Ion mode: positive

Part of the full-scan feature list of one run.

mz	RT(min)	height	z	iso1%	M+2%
318.203	3.81	4.5e1	-	-	-
111.022	3.81	2.6e1	-	-	-
128.952	3.81	1.8e1	-	-	-
177.060	3.83	2.6e1	-	-	-
158.008	3.83	1.2e1	-	-	-
475.243	3.83	1.1e1	-	-	-
635.074	3.86	5.4e1	-	-	-
609.602	3.86	1.8e1	-	-	-
422.166	3.87	5.5e1	-	-	-
1199.235	3.87	4.3e1	-	-	-
341.146	3.87	2.3e1	-	-	-
603.327	3.87	1.0e1	-	-	-
619.084	3.88	2.7e1	-	-	-
773.217	3.89	1.7e1	-	-	-
625.177	3.90	3.8e1	-	-	-
328.042	3.90	1.9e1	-	-	-
611.541	3.92	4.1e1	-	-	-
458.223	3.92	2.9e1	-	-	-
627.155	3.92	5.2e1	1	35	-
667.095	3.92	3.6e1	-	-	-
545.044	3.93	2.7e1	-	-	-
1243.285	3.93	2.0e1	-	-	-
633.141	3.94	4.2e1	1	45	-
787.206	3.96	3.3e1	-	-	-
186.965	3.96	1.5e1	-	-	-
436.180	3.97	1.4e1	-	-	-
112.017	3.97	1.0e1	-	-	-
640.276	3.97	5.7e1	2	65	-
110.020	3.97	9.1e0	-	-	-
158.967	3.98	3.8e1	-	-	-
632.308	4.01	3.7e1	-	-	-
583.147	4.01	2.0e1	-	-	-
765.868	4.01	1.9e1	-	-	-
115.969	4.01	1.2e1	-	-	-
329.150	4.02	2.5e1	-	-	-
130.972	4.02	2.3e1	-	-	-
128.958	4.02	2.3e1	-	-	-
191.147	4.03	5.4e1	-	-	-
113.967	4.03	4.8e1	-	-	-
158.964	4.03	4.6e1	-	-	-
127.079	4.03	3.2e1	-	-	-
432.287	4.03	2.4e1	-	-	-
186.969	4.03	1.9e1	-	-	-
433.122	4.07	5.2e1	-	-	-
451.132	4.07	4.6e1	-	-	-
603.113	4.07	3.3e1	-	-	-
958.145	4.07	2.2e1	-	-	-
151.043	4.11	4.7e1	-	-	-
169.058	4.11	1.4e1	-	-	-
447.103	4.12	5.3e1	-	-	-
471.094	4.12	2.4e1	-	-	-
597.186	4.12	1.6e1	-	-	-
130.973	4.13	2.0e1	-	-	-
1036.989	4.14	1.5e1	-	-	-
1152.289	4.14	2.4e1	-	-	-
330.558	4.15	2.7e1	-	-	-
604.111	4.15	1.2e1	-	-	-
569.176	4.16	4.4e1	-	-	-
664.078	4.16	3.7e1	-	-	-
592.615	4.16	3.0e1	-	-	-
665.080	4.16	2.8e1	-	-	-
620.078	4.16	1.9e1	-	-	-
1151.275	4.17	3.8e1	-	-	-
311.050	4.17	1.2e1	-	-	-
612.165	4.19	3.2e1	-	-	-
409.205	4.19	2.7e1	-	-	-
758.224	4.20	2.9e1	-	-	-
634.243	4.22	5.0e1	-	-	-
130.970	4.22	2.4e1	-	-	-
476.313	4.23	2.2e1	-	-	-
177.056	4.23	2.0e1	-	-	-
759.222	4.24	1.3e1	-	-	-
186.959	4.25	1.8e1	-	-	-
151.046	4.25	1.0e1	-	-	-
1836.407	4.28	4.4e1	1	123	64
595.536	4.28	4.4e1	-	-	-
341.150	4.28	1.4e1	-	-	-
1211.309	4.29	4.4e1	-	-	-
1785.498	4.29	3.6e1	-	-	-
636.252	4.30	5.6e1	-	-	-
762.039	4.30	3.0e1	-	-	-
536.226	4.30	2.7e1	-	-	-
325.046	4.30	1.7e1	-	-	-
279.179	4.31	6.0e1	-	-	-
617.144	4.31	5.5e1	-	-	-
787.244	4.32	3.4e1	-	-	-
666.222	4.33	3.5e1	-	-	-
111.022	4.33	2.3e1	-	-	-
112.019	4.33	1.1e1	-	-	-
158.967	4.34	4.6e1	-	-	-
128.956	4.34	3.0e1	-	-	-
579.182	4.35	3.9e1	-	-	-
100.513	4.35	9.1e0	-	-	-
185.987	4.36	1.0e1	-	-	-
141.963	4.36	5.9e1	-	-	-
102.095	4.36	2.0e1	-	-	-
786.368	4.36	1.8e1	-	-	-
110.020	4.36	1.1e1	-	-	-
337.065	4.37	5.1e1	-	-	-
609.628	4.37	2.7e1	-	-	-
105.036	4.38	3.3e1	-	-	-
406.062	4.38	3.3e1	-	-	-
536.229	4.38	3.2e1	-	-	-
202.094	4.39	4.5e1	-	-	-
143.105	4.40	1.7e1	-	-	-
1382.361	4.41	4.8e1	-	-	-
790.893	4.41	1.9e1	-	-	-
791.219	4.41	5.8e1	-	-	-
630.207	4.41	3.5e1	-	-	-
1271.336	4.41	2.1e1	-	-	-
1249.350	4.42	5.8e1	1	82	-
1573.427	4.42	4.5e1	-	-	-
680.110	4.42	3.8e1	-	-	-
841.128	4.42	3.1e1	-	-	-
840.144	4.42	1.8e1	-	-	-
647.166	4.43	5.8e1	-	-	-
801.193	4.43	3.9e1	-	-	-
235.189	4.43	2.9e1	-	-	-
651.628	4.43	2.0e1	-	-	-
804.417	4.47	1.2e1	-	-	-
209.085	4.47	2.3e1	-	-	-
736.755	4.48	5.4e1	-	-	-
737.743	4.48	2.1e1	-	-	-
594.159	4.48	2.0e1	-	-	-
115.968	4.48	1.3e1	-	-	-
193.091	4.49	1.1e1	-	-	-
737.408	4.50	4.2e1	-	-	-
360.215	4.50	2.1e1	-	-	-
475.245	4.50	1.4e1	-	-	-
112.020	4.51	1.1e1	-	-	-
514.912	4.52	3.2e1	-	-	-
515.235	4.52	2.7e1	-	-	-
577.154	4.53	4.5e1	-	-	-
580.181	4.53	2.5e1	-	-	-
201.015	4.54	1.3e1	-	-	-
102.092	4.55	1.8e1	-	-	-
610.184	4.55	1.4e1	-	-	-
496.221	4.57	5.4e1	-	-	-
772.369	4.57	2.3e1	-	-	-
423.119	4.57	1.0e1	-	-	-
158.965	4.58	5.4e1	-	-	-
303.211	4.58	1.7e1	-	-	-
143.124	4.59	1.6e1	-	-	-
201.009	4.60	1.3e1	-	-	-
302.212	4.61	3.1e1	-	-	-
449.111	4.61	1.0e1	-	-	-
163.138	4.62	4.1e1	-	-	-
462.273	4.62	3.3e1	-	-	-
107.071	4.62	1.2e1	-	-	-
158.005	4.62	9.5e0	-	-	-
370.246	4.63	4.6e1	-	-	-
611.172	4.63	6.0e1	-	-	-
639.154	4.63	5.8e1	-	-	-
130.969	4.63	3.4e1	-	-	-
554.232	4.63	3.0e1	-	-	-
193.092	4.63	2.8e1	-	-	-
369.129	4.63	2.5e1	-	-	-
578.159	4.63	2.3e1	-	-	-
128.955	4.63	2.0e1	-	-	-
607.167	4.63	1.8e1	-	-	-
137.064	4.65	5.0e1	-	-	-
539.236	4.65	4.6e1	-	-	-
111.021	4.66	3.7e1	-	-	-
148.053	4.69	4.4e1	-	-	-
318.185	4.69	4.0e1	-	-	-
313.142	4.69	2.2e1	-	-	-
186.962	4.70	1.8e1	-	-	-
947.146	4.70	1.4e1	-	-	-
112.019	4.73	1.3e1	-	-	-
546.056	4.73	1.2e1	-	-	-
735.893	4.74	5.8e1	-	-	-
736.407	4.74	5.2e1	-	-	-
548.049	4.74	1.7e1	-	-	-
495.120	4.75	1.2e1	-	-	-
130.971	4.76	4.2e1	-	-	-
478.110	4.76	3.8e1	-	-	-
736.895	4.76	1.6e1	-	-	-
110.020	4.76	1.2e1	-	-	-
155.001	4.77	1.8e1	-	-	-
803.252	4.77	1.5e1	-	-	-
567.229	4.77	9.1e0	-	-	-
578.160	4.78	3.5e1	-	-	-
706.316	4.80	1.4e1	-	-	-
209.153	4.80	1.0e1	-	-	-
111.981	4.80	1.1e1	-	-	-
463.125	4.81	3.2e1	-	-	-
111.022	4.81	2.9e1	-	-	-
128.956	4.81	2.8e1	-	-	-
855.141	4.84	4.4e1	-	-	-
857.162	4.84	1.8e1	-	-	-
742.942	4.85	3.0e1	-	-	-
854.127	4.85	3.2e1	-	-	-
817.214	4.85	1.8e1	-	-	-
195.068	4.86	2.5e1	-	-	-
211.138	4.86	2.4e1	-	-	-
1263.328	4.86	2.4e1	-	-	-
624.284	4.86	2.4e1	-	-	-
1544.466	4.86	2.2e1	-	-	-
793.199	4.87	4.8e1	-	-	-
795.141	4.87	4.2e1	-	-	-
1594.345	4.87	4.1e1	1	138	68
783.181	4.87	2.6e1	-	-	-
763.220	4.87	1.9e1	-	-	-
785.712	4.87	1.0e1	-	-	-
785.201	4.88	3.2e1	-	-	-
414.067	4.88	1.9e1	-	-	-
820.206	4.88	9.1e0	-	-	-
797.674	4.89	3.3e1	-	-	-
827.137	4.89	3.1e1	-	-	-
578.177	4.89	1.7e1	-	-	-
914.135	4.89	1.4e1	-	-	-
415.061	4.89	8.3e0	-	-	-
625.179	4.90	4.2e1	-	-	-
386.148	4.91	2.7e1	-	-	-
185.990	4.91	1.1e1	-	-	-
565.151	4.91	1.2e1	-	-	-
569.181	4.91	8.9e0	-	-	-
366.200	4.93	2.7e1	-	-	-
677.213	4.94	5.0e1	-	-	-
712.256	4.94	1.9e1	-	-	-
745.375	4.95	1.5e1	-	-	-
201.014	4.95	1.4e1	-	-	-
449.093	4.96	2.4e1	-	-	-
568.178	4.96	1.6e1	-	-	-
473.290	4.97	1.5e1	-	-	-
130.969	4.98	3.1e1	-	-	-
100.510	4.99	1.0e1	-	-	-
110.022	5.00	1.3e1	-	-	-
112.017	5.01	1.6e1	-	-	-
757.218	5.01	1.4e1	-	-	-
624.300	5.01	2.9e1	-	-	-
596.167	5.01	2.5e1	-	-	-
565.166	5.02	5.4e1	-	-	-
594.275	5.02	4.7e1	-	-	-
209.156	5.02	2.6e1	-	-	-
182.994	5.02	1.1e1	-	-	-
1330.289	5.03	2.5e1	-	-	-
734.134	5.03	1.8e1	-	-	-
795.398	5.03	1.0e1	-	-	-
331.089	5.05	3.4e1	-	-	-
547.290	5.05	9.1e0	-	-	-
158.967	5.06	5.4e1	-	-	-
186.956	5.07	2.1e1	-	-	-
143.961	5.07	1.1e1	-	-	-
509.140	5.07	3.9e1	-	-	-
128.956	5.07	3.3e1	-	-	-
347.079	5.08	4.3e1	-	-	-
155.003	5.09	3.0e1	-	-	-
289.098	5.09	2.0e1	-	-	-
307.112	5.11	4.5e1	-	-	-
177.062	5.11	1.5e1	-	-	-
317.035	5.12	4.9e1	-	-	-
838.400	5.12	4.9e1	3	126	-
127.044	5.12	1.8e1	-	-	-
378.252	5.12	1.5e1	-	-	-
358.278	5.13	4.1e1	-	-	-
201.014	5.14	1.5e1	-	-	-
757.225	5.15	9.1e0	-	-	-
182.982	5.16	2.0e1	-	-	-
158.011	5.16	1.6e1	-	-	-
589.332	5.17	3.6e1	-	-	-
128.952	5.18	2.6e1	-	-	-
130.969	5.18	2.7e1	-	-	-
535.105	5.18	2.2e1	-	-	-
110.018	5.20	1.4e1	-	-	-
102.094	5.21	2.1e1	-	-	-
513.274	5.21	1.1e1	-	-	-
112.016	5.22	2.0e1	-	-	-
371.215	5.22	2.0e1	-	-	-
351.071	5.22	1.7e1	-	-	-
209.156	5.23	2.7e1	-	-	-
158.964	5.24	5.7e1	-	-	-
177.058	5.24	1.1e1	-	-	-
550.249	5.25	3.6e1	-	-	-
701.248	5.25	1.1e1	-	-	-
158.006	5.26	1.4e1	-	-	-
1351.316	5.27	4.3e1	-	-	-
708.109	5.27	1.3e1	-	-	-
592.057	5.29	5.3e1	-	-	-
1530.304	5.29	4.8e1	-	-	-
1017.246	5.29	4.1e1	-	-	-
1478.406	5.29	3.3e1	-	-	-
493.368	5.29	2.2e1	-	-	-
1023.239	5.29	1.4e1	-	-	-
354.095	5.29	4.5e1	-	-	-
1040.173	5.29	4.3e1	-	-	-
1532.315	5.29	3.3e1	-	-	-
984.252	5.29	1.9e1	-	-	-
983.243	5.29	1.8e1	-	-	-
508.131	5.29	1.7e1	-	-	-
1969.495	5.29	1.4e1	-	-	-
525.133	5.30	4.9e1	-	-	-
830.176	5.31	4.9e1	-	-	-
301.076	5.31	3.9e1	-	-	-
1501.319	5.31	2.2e1	-	-	-
633.085	5.31	2.2e1	-	-	-
999.259	5.31	1.9e1	-	-	-
949.137	5.33	1.4e1	-	-	-
236.172	5.33	8.4e0	-	-	-
201.010	5.34	1.6e1	-	-	-
110.023	5.34	1.0e1	-	-	-
815.206	5.34	5.5e1	1	47	-
1043.537	5.36	9.1e0	-	-	-
130.970	5.37	3.1e1	-	-	-
111.981	5.37	1.0e1	-	-	-
835.269	5.40	4.8e1	-	-	-
158.002	5.40	1.2e1	-	-	-
1044.521	5.40	9.5e0	-	-	-
102.090	5.41	1.7e1	-	-	-
182.987	5.42	1.7e1	-	-	-
775.222	5.43	1.7e1	-	-	-
155.003	5.44	3.0e1	-	-	-
100.510	5.45	1.0e1	-	-	-
660.202	5.45	3.9e1	-	-	-
686.192	5.45	1.4e1	-	-	-
128.956	5.47	3.8e1	-	-	-
744.207	5.48	4.8e1	-	-	-
158.009	5.48	9.5e0	-	-	-
111.986	5.51	1.5e1	-	-	-
185.984	5.51	1.3e1	-	-	-
759.219	5.52	4.4e1	-	-	-
331.083	5.52	3.9e1	-	-	-
963.279	5.52	2.6e1	-	-	-
722.224	5.53	1.8e1	-	-	-
875.229	5.53	1.1e1	-	-	-
102.095	5.54	2.9e1	-	-	-
835.265	5.56	5.0e1	-	-	-
128.954	5.56	3.2e1	-	-	-
177.059	5.56	1.5e1	-	-	-
154.995	5.57	2.2e1	-	-	-
595.294	5.58	4.1e1	1	50	-
145.937	5.59	1.5e1	-	-	-
113.968	5.61	6.0e1	-	-	-
401.160	5.62	1.5e1	-	-	-
493.132	5.63	5.4e1	-	-	-
563.291	5.64	2.7e1	-	-	-
102.093	5.65	2.0e1	-	-	-
600.306	5.65	1.6e1	-	-	-
771.235	5.67	5.0e1	-	-	-
766.303	5.67	3.0e1	-	-	-
111.982	5.67	1.1e1	-	-	-
805.216	5.67	9.1e0	-	-	-
209.083	5.67	1.2e1	-	-	-
859.206	5.69	1.6e1	-	-	-
579.144	5.72	4.5e1	-	-	-
773.247	5.72	4.4e1	-	-	-
128.953	5.72	4.1e1	-	-	-
155.003	5.72	2.6e1	-	-	-
711.197	5.72	2.1e1	-	-	-
392.273	5.72	1.1e1	-	-	-
201.010	5.73	1.9e1	-	-	-
110.022	5.73	1.2e1	-	-	-
458.738	5.74	1.6e1	-	-	-
655.154	5.74	1.3e1	-	-	-
185.990	5.75	1.1e1	-	-	-
213.155	5.76	5.7e1	-	-	-
201.014	5.76	2.2e1	-	-	-
102.097	5.76	1.8e1	-	-	-
331.080	5.77	4.0e1	-	-	-
102.093	5.78	2.3e1	-	-	-
111.989	5.78	1.6e1	-	-	-
984.780	5.78	1.2e1	-	-	-
158.010	5.78	1.0e1	-	-	-
1310.034	5.80	3.3e1	-	-	-
1216.209	5.82	9.1e0	-	-	-
371.146	5.83	1.3e1	-	-	-
110.021	5.83	9.1e0	-	-	-
219.109	5.84	3.3e1	-	-	-
1123.077	5.84	5.9e1	-	-	-
493.134	5.85	2.1e1	-	-	-
115.969	5.85	1.7e1	-	-	-
182.992	5.86	1.6e1	-	-	-
1213.358	5.86	1.3e1	-	-	-
100.510	5.87	1.3e1	-	-	-
775.190	5.88	1.6e1	-	-	-
139.038	5.89	5.2e1	-	-	-
1310.251	5.89	4.3e1	-	-	-
329.983	5.89	3.3e1	-	-	-
121.033	5.89	2.6e1	-	-	-
201.011	5.91	2.1e1	-	-	-
111.982	5.91	1.3e1	-	-	-
829.248	5.91	8.1e0	-	-	-
1048.182	5.93	2.9e1	-	-	-
1137.480	5.93	2.3e1	-	-	-
358.141	5.94	3.3e1	-	-	-
1711.017	5.94	1.2e1	-	-	-
110.024	5.96	1.4e1	-	-	-
1471.753	5.97	1.7e1	-	-	-
110.018	5.97	1.7e1	-	-	-
186.965	5.99	2.7e1	-	-	-
201.013	5.99	2.1e1	-	-	-
631.172	6.02	2.9e1	-	-	-
422.235	6.02	1.8e1	-	-	-
100.507	6.03	1.2e1	-	-	-
470.123	6.04	1.0e1	-	-	-
172.000	6.04	9.1e0	-	-	-
353.092	6.05	1.7e1	-	-	-
777.238	6.06	1.0e1	-	-	-
827.281	6.09	1.9e1	-	-	-
1123.065	6.11	2.7e1	-	-	-
